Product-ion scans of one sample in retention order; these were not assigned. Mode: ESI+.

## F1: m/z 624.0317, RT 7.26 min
393.9691 (270) / 413.9756 (230) / 415.9715 (238) / 455.9869 (279) / 475.9924 (307) / 477.9892 (516) / 540.0050 (1199) / 558.0157 (400) / 622.0294 (9999) / 624.0308 (249)

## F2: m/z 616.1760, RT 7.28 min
498.1483 (286) / 499.1518 (124) / 543.1458 (91) / 555.1642 (242) / 556.1671 (90) / 557.1628 (3874) / 558.1646 (1311) / 559.1693 (304) / 614.1790 (518) / 616.1757 (9999)

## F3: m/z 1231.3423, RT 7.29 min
120.0793 (1257) / 129.1021 (654) / 136.0757 (928) / 571.1771 (2580) / 572.1802 (1161) / 597.1539 (1116) / 613.1744 (760) / 615.1689 (9481) / 616.1693 (9999) / 617.1775 (2876) / 618.1827 (760) / 1213.3274 (964) / 1229.3472 (654) / 1231.3429 (3757)

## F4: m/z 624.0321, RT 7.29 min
393.9696 (333) / 413.9749 (256) / 455.9856 (262) / 475.9927 (266) / 477.9877 (501) / 540.0051 (1154) / 558.0148 (377) / 622.0293 (9999) / 624.0316 (231)

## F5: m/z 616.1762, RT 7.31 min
498.1474 (240) / 499.1535 (87) / 543.1461 (81) / 555.1669 (204) / 556.1675 (131) / 557.1626 (3764) / 558.1655 (1273) / 559.1675 (274) / 614.1797 (452) / 616.1765 (9999)

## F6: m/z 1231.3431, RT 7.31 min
110.0710 (685) / 120.0824 (1327) / 129.1032 (896) / 133.0873 (738) / 136.0738 (720) / 498.1490 (782) / 571.1755 (2301) / 572.1816 (1106) / 597.1575 (887) / 615.1674 (9999) / 616.1703 (6015) / 617.1730 (2666) / 1229.3479 (1391) / 1231.3422 (4074)

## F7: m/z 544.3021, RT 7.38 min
137.0607 (307) / 146.0926 (560) / 152.8157 (311) / 162.1127 (9999) / 163.1155 (1284) / 203.1065 (420) / 207.0917 (338) / 280.1702 (373) / 281.1675 (300) / 341.1885 (922) / 358.2320 (346) / 383.1969 (654) / 485.2329 (1019) / 486.2365 (611)

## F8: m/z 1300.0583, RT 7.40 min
136.0766 (6420) / 204.1318 (5395) / 235.0165 (5107) / 280.0379 (4343) / 284.1251 (4946) / 317.2210 (4343) / 326.1657 (4763) / 334.0530 (4184) / 522.1321 (6367) / 525.2625 (4394) / 616.1747 (4841) / 794.4103 (4262) / 907.4778 (9999) / 1020.5693 (5341)

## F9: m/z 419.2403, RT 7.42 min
70.9403 (989) / 79.8778 (1064) / 138.0352 (900) / 143.9473 (975) / 149.0258 (884) / 181.0675 (1124) / 198.9997 (1169) / 210.0485 (1080) / 218.0192 (1019) / 219.1801 (1080) / 303.1600 (1828) / 357.1774 (1124) / 417.2267 (989) / 419.2390 (9999)

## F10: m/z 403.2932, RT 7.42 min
115.9612 (2347) / 119.1018 (1409) / 119.9537 (1426) / 129.9710 (1478) / 161.9643 (1165) / 168.8596 (1339) / 277.9669 (1286) / 286.9465 (1426) / 313.9418 (1305) / 315.0557 (1235) / 328.9770 (1235) / 339.9846 (1183) / 349.1350 (1339) / 403.2949 (9999)

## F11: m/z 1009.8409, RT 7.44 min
120.0806 (9242) / 129.1017 (7270) / 136.0757 (9091) / 183.1491 (4704) / 204.1324 (4538) / 242.1487 (4057) / 244.0934 (3740) / 284.1952 (3366) / 314.1155 (3542) / 315.1278 (5776) / 326.1694 (9999) / 616.1757 (3728) / 794.3998 (5439) / 907.4809 (4111)

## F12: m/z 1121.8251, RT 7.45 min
120.0790 (7563) / 129.1011 (4726) / 136.0754 (5361) / 183.1477 (4782) / 204.1345 (8730) / 244.0937 (4638) / 315.1271 (8471) / 326.1683 (9999) / 343.1979 (4582) / 525.2687 (4509) / 631.3380 (4782) / 794.3993 (7289) / 907.4844 (7275) / 1020.5735 (4668)

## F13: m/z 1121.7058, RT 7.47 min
120.0808 (8817) / 129.1012 (8676) / 136.0759 (9628) / 183.1488 (5727) / 204.1323 (8495) / 314.1150 (9096) / 315.1280 (9999) / 317.2180 (5019) / 326.1699 (9853) / 525.2649 (5087) / 631.3392 (5078) / 794.4014 (5956) / 907.4834 (6860) / 1020.5690 (6376)

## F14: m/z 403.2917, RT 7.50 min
115.9641 (638) / 133.1010 (546) / 149.9908 (546) / 195.0351 (489) / 246.0696 (539) / 247.9284 (582) / 254.9254 (603) / 308.9850 (553) / 311.9494 (553) / 319.2329 (560) / 337.2021 (624) / 359.2418 (645) / 361.2425 (511) / 403.2927 (9999)

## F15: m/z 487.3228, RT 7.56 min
159.1184 (765) / 177.0538 (1114) / 209.1191 (776) / 246.1133 (866) / 265.1600 (776) / 276.2166 (810) / 279.1016 (776) / 313.1992 (878) / 342.0697 (742) / 342.1396 (765) / 386.0686 (720) / 420.7918 (776) / 445.2780 (967) / 487.3228 (9999)

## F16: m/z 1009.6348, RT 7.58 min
120.0799 (9999) / 129.1012 (5781) / 136.0751 (7958) / 204.1337 (4201) / 217.0632 (4292) / 242.1492 (3100) / 244.0916 (4050) / 284.1952 (3379) / 314.1170 (3979) / 315.1290 (4248) / 317.2164 (3278) / 326.1696 (8700) / 794.4077 (4094) / 907.4834 (3772)

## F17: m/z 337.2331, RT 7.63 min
115.0158 (789) / 127.0361 (1673) / 129.0494 (789) / 137.0957 (980) / 143.0806 (884) / 168.1004 (939) / 183.1195 (1183) / 238.1489 (898) / 247.1529 (952) / 255.1255 (993) / 268.9117 (993) / 313.2054 (912) / 331.2103 (1428) / 337.2344 (9999)

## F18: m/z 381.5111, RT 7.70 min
115.9621 (1338) / 171.0631 (9999) / 173.0777 (2459) / 188.1023 (1279) / 194.9768 (1220) / 258.1793 (1161) / 262.0488 (1161) / 299.1345 (1377) / 310.9412 (1397) / 313.1983 (1416) / 316.9816 (1279) / 331.2070 (1279) / 355.3727 (1574) / 373.9558 (1495)

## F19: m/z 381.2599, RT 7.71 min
95.0884 (441) / 109.1076 (412) / 127.9884 (412) / 151.9471 (424) / 171.0624 (5727) / 173.0783 (2077) / 186.9700 (424) / 191.0718 (377) / 211.9773 (435) / 258.8441 (465) / 270.9691 (400) / 276.9802 (377) / 303.2258 (477) / 381.2604 (9999)

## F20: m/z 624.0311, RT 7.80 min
393.9690 (384) / 413.9758 (233) / 455.9849 (238) / 475.9919 (316) / 477.9881 (543) / 540.0045 (1080) / 558.0142 (388) / 622.0285 (9999) / 624.0322 (208)

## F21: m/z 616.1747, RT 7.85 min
102.0688 (450) / 133.0844 (519) / 177.1106 (519) / 415.9739 (568) / 437.1906 (450) / 438.1919 (760) / 478.0043 (428) / 498.1402 (450) / 540.0059 (455) / 557.1634 (4243) / 558.1638 (1842) / 559.1665 (487) / 614.1760 (766) / 616.1752 (9999)

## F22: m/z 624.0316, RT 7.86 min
331.9517 (234) / 393.9697 (349) / 413.9756 (209) / 415.9712 (243) / 455.9860 (315) / 475.9930 (289) / 477.9875 (502) / 540.0052 (1174) / 558.0156 (462) / 622.0292 (9999) / 624.0335 (246)

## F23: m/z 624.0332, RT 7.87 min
393.9688 (298) / 455.9865 (254) / 475.9920 (311) / 477.9883 (448) / 540.0051 (1107) / 558.0153 (440) / 622.0292 (9999)

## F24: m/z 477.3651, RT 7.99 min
131.0610 (512) / 149.1011 (390) / 181.0461 (454) / 184.0688 (448) / 213.0400 (494) / 224.9605 (419) / 250.1758 (9999) / 251.1804 (1704) / 301.2319 (395) / 391.3003 (448) / 397.1375 (529) / 428.2374 (448) / 446.8598 (425) / 477.3640 (3955)

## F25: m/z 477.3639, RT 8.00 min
97.9454 (555) / 145.1111 (850) / 146.0849 (539) / 150.0322 (555) / 191.1406 (547) / 192.1009 (596) / 206.9258 (539) / 249.1129 (531) / 250.1767 (9999) / 251.1791 (2663) / 376.6785 (539) / 415.3010 (596) / 475.3108 (645) / 477.3657 (5678)

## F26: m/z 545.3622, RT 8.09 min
96.0913 (693) / 121.1082 (637) / 124.0838 (721) / 177.1144 (1059) / 184.0733 (2390) / 210.9859 (656) / 227.1020 (656) / 232.1230 (675) / 233.1265 (693) / 247.0123 (693) / 435.1967 (656) / 437.3058 (647) / 493.3226 (703) / 545.3648 (9999)

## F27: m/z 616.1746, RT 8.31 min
133.0882 (1990) / 146.0921 (1238) / 177.1146 (1407) / 232.1259 (1505) / 284.1385 (1056) / 337.2646 (1092) / 367.0116 (971) / 390.2825 (1080) / 516.3044 (1044) / 539.9992 (1116) / 557.1614 (3435) / 558.1705 (1529) / 613.3451 (1044) / 616.1748 (9999)

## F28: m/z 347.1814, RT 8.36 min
73.1029 (562) / 147.0800 (817) / 162.0226 (536) / 169.0502 (518) / 170.1011 (606) / 175.0678 (632) / 206.0005 (527) / 251.0651 (536) / 266.1125 (527) / 291.1201 (1282) / 294.7912 (562) / 295.9288 (527) / 345.2163 (553) / 347.1832 (9999)

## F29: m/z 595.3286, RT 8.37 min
134.0867 (793) / 162.1100 (920) / 184.0730 (1176) / 188.1032 (840) / 317.1402 (7172) / 318.1469 (1579) / 323.1554 (826) / 335.1514 (9999) / 336.1529 (2452) / 337.2724 (2534) / 353.1611 (9252) / 354.1663 (1398) / 539.2617 (1465) / 595.3275 (1800)

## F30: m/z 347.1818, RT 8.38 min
123.0785 (635) / 143.1092 (737) / 163.0617 (747) / 166.0681 (747) / 204.0282 (676) / 261.0808 (809) / 267.1674 (644) / 268.9640 (665) / 282.1252 (624) / 291.1188 (1914) / 297.0944 (1340) / 299.1292 (1249) / 345.2009 (880) / 347.1784 (9999)

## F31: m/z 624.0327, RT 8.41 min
393.9686 (270) / 413.9746 (207) / 455.9865 (312) / 475.9915 (338) / 477.9879 (529) / 540.0051 (1230) / 541.0063 (222) / 558.0156 (415) / 622.0290 (9999) / 624.0333 (206)

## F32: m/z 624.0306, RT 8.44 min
393.9705 (296) / 455.9859 (267) / 475.9939 (288) / 477.9883 (511) / 540.0045 (1255) / 558.0148 (418) / 622.0287 (9999) / 624.0308 (234)

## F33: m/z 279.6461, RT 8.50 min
104.1054 (2573) / 112.9895 (2722) / 118.9197 (2101) / 124.9977 (3105) / 136.9304 (4594) / 154.9409 (2199) / 162.9458 (6264) / 163.0135 (1745) / 180.9570 (3017) / 184.0731 (9999) / 192.9572 (1883) / 198.9681 (1765) / 210.9652 (1982) / 240.0971 (1647)

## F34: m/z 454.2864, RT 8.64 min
98.9823 (218) / 109.0996 (204) / 155.0075 (630) / 173.0178 (266) / 216.0598 (209) / 239.2317 (332) / 282.2742 (1593) / 283.2774 (396) / 313.2687 (9999) / 314.2711 (1971) / 315.2776 (322)

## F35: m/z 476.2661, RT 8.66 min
120.9642 (1426) / 192.9534 (993) / 194.9995 (1741) / 313.2681 (4897) / 314.2695 (1898) / 329.1855 (904) / 337.2694 (1435) / 353.2639 (1297) / 415.2141 (2429) / 433.2244 (9999) / 434.2296 (1976) / 435.2305 (954) / 468.2037 (727) / 476.2714 (1770)

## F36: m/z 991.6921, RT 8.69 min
104.1094 (1335) / 184.0771 (2517) / 478.3367 (593) / 496.3505 (9999) / 497.3521 (3134) / 498.3542 (391) / 991.6909 (1437)

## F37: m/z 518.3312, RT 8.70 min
104.1091 (2871) / 146.9841 (2280) / 180.9589 (234) / 184.0751 (563) / 313.2782 (2261) / 314.2811 (510) / 415.2296 (236) / 459.2565 (9999) / 460.2589 (2158) / 461.2608 (443) / 478.3365 (307) / 479.3375 (213) / 518.3307 (1629)

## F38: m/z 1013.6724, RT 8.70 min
104.1089 (4340) / 184.0761 (322) / 459.2557 (3869) / 460.2571 (903) / 496.3469 (714) / 510.3630 (316) / 515.3211 (309) / 518.3311 (9999) / 519.3337 (3005) / 520.3383 (426) / 1010.6599 (271) / 1011.1661 (217) / 1013.6712 (1507)

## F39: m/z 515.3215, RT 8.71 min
104.1089 (3735) / 146.9843 (1664) / 162.9501 (262) / 180.9608 (249) / 184.0758 (506) / 313.2779 (2505) / 314.2808 (379) / 415.2278 (288) / 449.2039 (331) / 459.2563 (9999) / 460.2582 (952) / 478.3362 (756) / 485.7820 (261) / 515.3195 (255)

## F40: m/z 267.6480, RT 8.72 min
104.1095 (4658) / 112.9919 (8725) / 118.9214 (5107) / 125.0000 (9408) / 131.0006 (2600) / 136.9323 (7802) / 139.0312 (3239) / 154.9426 (3901) / 162.9475 (9740) / 180.9578 (6855) / 184.0726 (9999) / 192.9588 (5058) / 198.9708 (5151) / 210.9683 (3452)

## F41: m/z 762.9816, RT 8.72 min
104.1076 (9999) / 105.1101 (1286) / 184.0727 (1527) / 313.2737 (818) / 459.2495 (6240) / 460.2512 (1527) / 478.3300 (2297) / 485.7838 (1313) / 496.3427 (1168) / 515.3138 (2148) / 515.8192 (2189) / 516.3146 (1072) / 518.3223 (6811) / 520.3288 (923)

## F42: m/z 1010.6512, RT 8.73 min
104.1075 (3901) / 184.0727 (332) / 459.2496 (3628) / 460.2544 (655) / 485.7688 (238) / 496.3407 (567) / 510.3569 (470) / 515.3146 (397) / 515.8179 (325) / 518.3235 (9999) / 518.3982 (267) / 519.3272 (1950) / 520.3273 (291) / 762.9772 (529)

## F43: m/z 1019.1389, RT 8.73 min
104.1079 (6147) / 105.1095 (788) / 146.9816 (914) / 184.0732 (5795) / 459.2491 (3825) / 460.2540 (3210) / 478.3273 (1222) / 496.3414 (9999) / 497.3444 (3811) / 498.3490 (919) / 518.3228 (6015) / 519.3268 (5185) / 520.3320 (2199) / 653.3635 (860)

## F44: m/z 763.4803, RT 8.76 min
104.1082 (9999) / 105.1084 (1664) / 133.0867 (1972) / 184.0717 (4668) / 227.2039 (1649) / 459.2471 (4960) / 478.2586 (1987) / 485.7911 (1710) / 496.3394 (2342) / 497.3328 (2419) / 515.3139 (2003) / 515.8162 (2126) / 518.3198 (7270) / 519.3188 (2157)

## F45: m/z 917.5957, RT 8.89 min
266.2828 (2445) / 284.2925 (1322) / 308.2924 (1772) / 339.2873 (8891) / 340.2905 (4868) / 420.2802 (2430) / 421.2809 (1226) / 438.2953 (7333) / 439.2972 (2422) / 462.2931 (4594) / 480.3071 (9999) / 481.3081 (3610) / 482.2587 (1411) / 482.3550 (1226)

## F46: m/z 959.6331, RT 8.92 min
104.1054 (1064) / 184.0712 (2697) / 185.0742 (306) / 480.3383 (307) / 504.3390 (356) / 522.3483 (9999) / 523.3513 (2605) / 524.3550 (568) / 544.3322 (301)

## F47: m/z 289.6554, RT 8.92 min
124.9969 (4641) / 136.9303 (2282) / 170.9107 (5849) / 180.9062 (1887) / 184.0706 (9999) / 188.9185 (2170) / 196.9270 (6601) / 199.9359 (2320) / 214.9383 (4094) / 237.9893 (6337) / 252.9538 (3962) / 256.0000 (8715) / 259.0104 (2961) / 268.9970 (1943)

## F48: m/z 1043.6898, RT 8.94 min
104.1058 (1726) / 184.0707 (2695) / 504.3362 (630) / 505.3389 (237) / 522.3484 (9999) / 523.3505 (3044) / 524.3549 (471) / 1043.6884 (1394)

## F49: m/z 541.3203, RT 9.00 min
104.1052 (4890) / 105.1088 (533) / 146.9791 (2423) / 168.1061 (378) / 184.0678 (778) / 233.1146 (365) / 339.2836 (3020) / 445.2592 (431) / 475.2064 (422) / 485.2560 (9999) / 486.2577 (992) / 504.3363 (729) / 511.7843 (538) / 512.3011 (369)

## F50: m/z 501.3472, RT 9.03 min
97.0081 (1119) / 104.1040 (1230) / 129.1052 (937) / 175.8581 (1063) / 184.0742 (3371) / 185.0753 (1678) / 290.1406 (1133) / 314.2680 (1273) / 328.1624 (1035) / 443.2576 (1874) / 451.2182 (979) / 459.2403 (1510) / 469.4063 (1091) / 501.3478 (9999)

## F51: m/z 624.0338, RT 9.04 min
393.9695 (328) / 413.9754 (215) / 455.9855 (287) / 475.9914 (309) / 477.9886 (586) / 540.0043 (1329) / 558.0146 (413) / 622.0286 (9999) / 624.0303 (238)

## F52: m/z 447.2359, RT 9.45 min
95.0832 (1174) / 107.0813 (1167) / 109.0981 (908) / 112.9972 (4516) / 121.1014 (749) / 123.1116 (829) / 134.9790 (3540) / 169.0207 (8515) / 209.0122 (1996) / 313.2637 (7743) / 314.2668 (1141) / 337.2636 (5854) / 353.2552 (2042) / 447.2361 (9999)

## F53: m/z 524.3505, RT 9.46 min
104.1029 (1791) / 124.9946 (472) / 184.0663 (9999) / 185.0690 (535) / 258.0990 (219) / 341.2904 (613) / 506.3389 (352) / 524.3497 (1301)

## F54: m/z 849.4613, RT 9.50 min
112.9929 (1179) / 120.0694 (320) / 169.0135 (9223) / 170.0174 (404) / 175.0869 (258) / 187.0221 (1327) / 239.2183 (506) / 313.2502 (9999) / 314.2523 (3308) / 315.2610 (471) / 407.2257 (3828) / 408.2284 (366) / 409.2302 (264) / 417.1938 (269)

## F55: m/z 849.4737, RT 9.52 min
95.0830 (303) / 112.9928 (1304) / 169.0166 (7978) / 170.0185 (538) / 171.0187 (315) / 187.0256 (1373) / 239.2213 (390) / 257.2288 (280) / 313.2543 (9999) / 314.2559 (1933) / 315.2551 (442) / 407.2312 (2539) / 408.2318 (520) / 409.2324 (483)

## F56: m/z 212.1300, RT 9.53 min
104.0558 (902) / 120.0724 (9999) / 121.0736 (1598) / 135.0972 (1020) / 137.9579 (1065) / 150.9673 (932) / 153.0588 (932) / 153.8703 (917) / 164.9665 (932) / 168.0728 (1006) / 169.0741 (1169) / 170.0867 (1301) / 180.9555 (991) / 212.1283 (7382)

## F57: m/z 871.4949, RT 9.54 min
112.9961 (238) / 129.0986 (428) / 134.9798 (544) / 169.0239 (1157) / 187.0293 (251) / 209.0143 (206) / 215.1004 (280) / 313.2690 (950) / 337.2710 (684) / 338.2752 (289) / 407.2456 (275) / 447.2417 (9999) / 448.2447 (3066) / 449.2462 (404)

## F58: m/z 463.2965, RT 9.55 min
88.9522 (559) / 150.9426 (881) / 168.9558 (834) / 212.1218 (995) / 224.9801 (1034) / 272.1435 (1202) / 294.0510 (559) / 294.3103 (2320) / 312.3187 (1095) / 313.2816 (567) / 337.2662 (896) / 406.2453 (659) / 425.1735 (766) / 463.2947 (9999)

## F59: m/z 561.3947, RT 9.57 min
102.0699 (457) / 146.0657 (261) / 164.9249 (254) / 211.0869 (237) / 240.9566 (690) / 242.9450 (267) / 243.1689 (261) / 254.9412 (420) / 275.1372 (257) / 291.2184 (250) / 316.0938 (244) / 462.4908 (278) / 481.1959 (325) / 561.3953 (9999)

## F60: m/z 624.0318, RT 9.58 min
393.9698 (276) / 455.9859 (268) / 475.9911 (289) / 477.9882 (511) / 540.0041 (1101) / 558.0158 (352) / 622.0292 (9999)

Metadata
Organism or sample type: Homo sapiens
MS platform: maXis
Material: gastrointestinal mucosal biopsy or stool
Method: aqueous extract, maXis
Study: Human dataset
Repository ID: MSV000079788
